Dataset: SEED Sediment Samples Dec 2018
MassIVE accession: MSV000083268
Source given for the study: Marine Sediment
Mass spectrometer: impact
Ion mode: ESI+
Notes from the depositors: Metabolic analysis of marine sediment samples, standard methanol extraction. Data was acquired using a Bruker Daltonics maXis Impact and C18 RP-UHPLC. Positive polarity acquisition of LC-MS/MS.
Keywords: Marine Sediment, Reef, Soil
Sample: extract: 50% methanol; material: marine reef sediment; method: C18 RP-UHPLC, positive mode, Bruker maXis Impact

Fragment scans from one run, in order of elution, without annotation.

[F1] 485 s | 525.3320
#ProductMz, int
525.332, 100
523.361, 70
283.264, 8

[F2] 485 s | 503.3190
#ProductMz, int
503.318, 100
283.263, 9
284.266, 2

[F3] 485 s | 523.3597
#ProductMz, int
523.360, 100
283.265, 15
284.266, 5

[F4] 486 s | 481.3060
#ProductMz, int
481.306, 100
283.263, 8
479.334, 8
284.264, 2
89.060, 1
216.920, 1
132.989, 1

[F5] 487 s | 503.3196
#ProductMz, int
503.318, 100
283.262, 7
284.268, 3
501.378, 2
133.085, 1

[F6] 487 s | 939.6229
#ProductMz, int
939.623, 100
284.269, 1
283.265, 1

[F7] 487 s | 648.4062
#ProductMz, int
648.404, 100
307.262, 20
200.954, 6
308.263, 5
309.278, 5
89.060, 4
133.083, 3
582.365, 3

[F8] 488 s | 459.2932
#ProductMz, int
459.293, 100
283.264, 14
284.267, 5
200.953, 3
457.341, 2

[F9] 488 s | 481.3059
#ProductMz, int
481.305, 100
479.336, 44
283.262, 6
479.253, 3

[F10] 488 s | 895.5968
#ProductMz, int
895.597, 100
284.268, 1
283.265, 1
226.951, 1

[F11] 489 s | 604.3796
#ProductMz, int
604.379, 100
309.278, 3
310.281, 2
200.954, 1
307.262, 1
226.951, 1
311.298, 1
463.244, 1

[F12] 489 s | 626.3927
#ProductMz, int
623.032, 100
624.034, 23
626.393, 16
541.010, 14
560.352, 9
226.953, 4
478.988, 3
559.017, 3

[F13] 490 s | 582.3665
#ProductMz, int
582.366, 100
309.279, 5
310.280, 1

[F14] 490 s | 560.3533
#ProductMz, int
560.353, 100
309.279, 5
310.282, 1

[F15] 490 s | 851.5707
#ProductMz, int
851.571, 100
283.262, 1

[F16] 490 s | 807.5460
#ProductMz, int
807.544, 100

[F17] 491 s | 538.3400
#ProductMz, int
538.339, 100
309.278, 5
310.282, 1
200.951, 1

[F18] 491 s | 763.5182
#ProductMz, int
763.518, 100

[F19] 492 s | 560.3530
#ProductMz, int
560.353, 100
309.280, 5
494.311, 2
311.293, 2
310.280, 1
218.919, 1
516.336, 1

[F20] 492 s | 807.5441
#ProductMz, int
807.544, 100
226.950, 2
774.480, 1
764.818, 1
200.947, 1
216.926, 1
774.985, 1
284.267, 1
307.258, 1
764.129, 1
311.297, 1
90.978, 1
264.925, 1
283.261, 1
285.269, 1
804.022, 1
805.015, 1

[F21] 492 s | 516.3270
#ProductMz, int
516.327, 100
309.279, 5
310.283, 1

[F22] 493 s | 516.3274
#ProductMz, int
516.326, 100
309.279, 4
310.282, 1

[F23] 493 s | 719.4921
#ProductMz, int
719.492, 100

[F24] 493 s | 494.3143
#ProductMz, int
494.313, 100
309.278, 5
310.281, 2

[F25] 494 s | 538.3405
#ProductMz, int
538.341, 100
200.952, 55
472.803, 11
309.282, 10
472.288, 6
216.923, 6
226.945, 5
256.263, 5
206.886, 5
218.921, 5
90.977, 5
282.280, 4

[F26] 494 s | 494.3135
#ProductMz, int
494.313, 100
309.278, 3
310.284, 1
158.961, 1
196.086, 1

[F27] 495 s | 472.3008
#ProductMz, int
472.300, 100
309.280, 9
200.951, 6
469.795, 2
469.293, 2
310.280, 2

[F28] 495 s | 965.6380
#ProductMz, int
965.639, 100
226.952, 4
877.589, 3
833.572, 3
158.960, 3
200.949, 2
216.924, 2
310.284, 2
218.921, 2
420.896, 1
309.276, 1
368.886, 1

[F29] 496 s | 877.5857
#ProductMz, int
877.586, 100
309.279, 1
310.283, 1

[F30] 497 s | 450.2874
#ProductMz, int
241.119, 100

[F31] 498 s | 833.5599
#ProductMz, int
833.560, 100

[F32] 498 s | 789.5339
#ProductMz, int
789.533, 100

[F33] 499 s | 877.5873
#ProductMz, int
877.587, 100
745.509, 21
226.951, 7
875.542, 7
876.042, 6
746.518, 5
200.955, 5
158.965, 4
216.922, 4
336.929, 3
411.185, 3
472.910, 3
857.531, 3

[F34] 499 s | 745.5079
#ProductMz, int
745.508, 100

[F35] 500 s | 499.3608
#ProductMz, int
499.360, 100
158.964, 11
90.978, 5
226.952, 5

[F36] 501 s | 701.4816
#ProductMz, int
701.482, 100

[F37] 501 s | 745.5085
#ProductMz, int
745.508, 100
200.952, 2
743.968, 1
743.460, 1
226.953, 1
336.925, 1

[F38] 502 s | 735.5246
#ProductMz, int
735.525, 100
200.952, 20
307.265, 13
226.955, 10
732.952, 9
336.928, 8
732.460, 7
216.922, 6
733.967, 6
308.268, 6
309.280, 6
733.510, 5
664.424, 5
258.914, 5
309.250, 5

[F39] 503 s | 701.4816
#ProductMz, int
701.482, 100
226.951, 8
699.443, 7
699.943, 5
158.964, 2
362.927, 2
307.264, 2
128.952, 2
200.954, 2
430.909, 1
644.013, 1
698.429, 1
677.086, 1

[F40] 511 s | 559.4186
#ProductMz, int
559.419, 100
158.964, 14
226.947, 9
128.955, 4

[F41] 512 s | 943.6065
#ProductMz, int
943.605, 100
307.263, 17
226.952, 12
158.964, 6
200.952, 6
308.270, 5
336.928, 4
89.062, 4
216.923, 3
941.102, 3
133.087, 3

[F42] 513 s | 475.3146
#ProductMz, int
251.066, 100
363.191, 40
171.098, 36
475.317, 23
120.967, 22
153.087, 11
252.068, 8
200.954, 8
73.063, 3
160.994, 3

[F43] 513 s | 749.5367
#ProductMz, int
749.537, 100
226.952, 4
200.951, 3
216.921, 2
158.961, 2
733.437, 1
218.919, 1
394.906, 1
746.508, 1

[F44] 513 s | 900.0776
#ProductMz, int
900.081, 100
226.949, 9
307.262, 7
158.961, 5
308.266, 3
352.908, 3
200.950, 3
897.607, 3
898.048, 3
556.884, 2
897.210, 2
897.541, 2
404.916, 2
420.896, 2
218.919, 2
488.861, 2
881.876, 2

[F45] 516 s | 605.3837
#ProductMz, int
605.386, 100
200.951, 11
311.290, 4
312.292, 2
226.954, 1
603.380, 1
158.963, 1
336.923, 1

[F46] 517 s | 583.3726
#ProductMz, int
583.372, 100
311.295, 6
184.893, 1
242.846, 1
558.011, 1
310.829, 1
200.952, 1
581.364, 1
252.872, 1

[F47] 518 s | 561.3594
#ProductMz, int
561.359, 100
311.292, 4
312.302, 2
559.514, 1
559.125, 1
90.975, 1
559.424, 1

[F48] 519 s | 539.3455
#ProductMz, int
539.345, 100
311.295, 6
200.950, 6
312.296, 2
90.978, 1
177.111, 1
282.282, 1
284.299, 1

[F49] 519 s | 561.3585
#ProductMz, int
561.359, 100
559.510, 6
559.130, 3
158.966, 3
311.284, 3
226.948, 3
200.950, 2
242.847, 2

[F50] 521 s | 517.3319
#ProductMz, int
517.331, 100
311.293, 3
515.356, 1

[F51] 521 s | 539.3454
#ProductMz, int
539.345, 100
200.951, 44
311.289, 7
256.268, 4
140.068, 4
282.283, 4
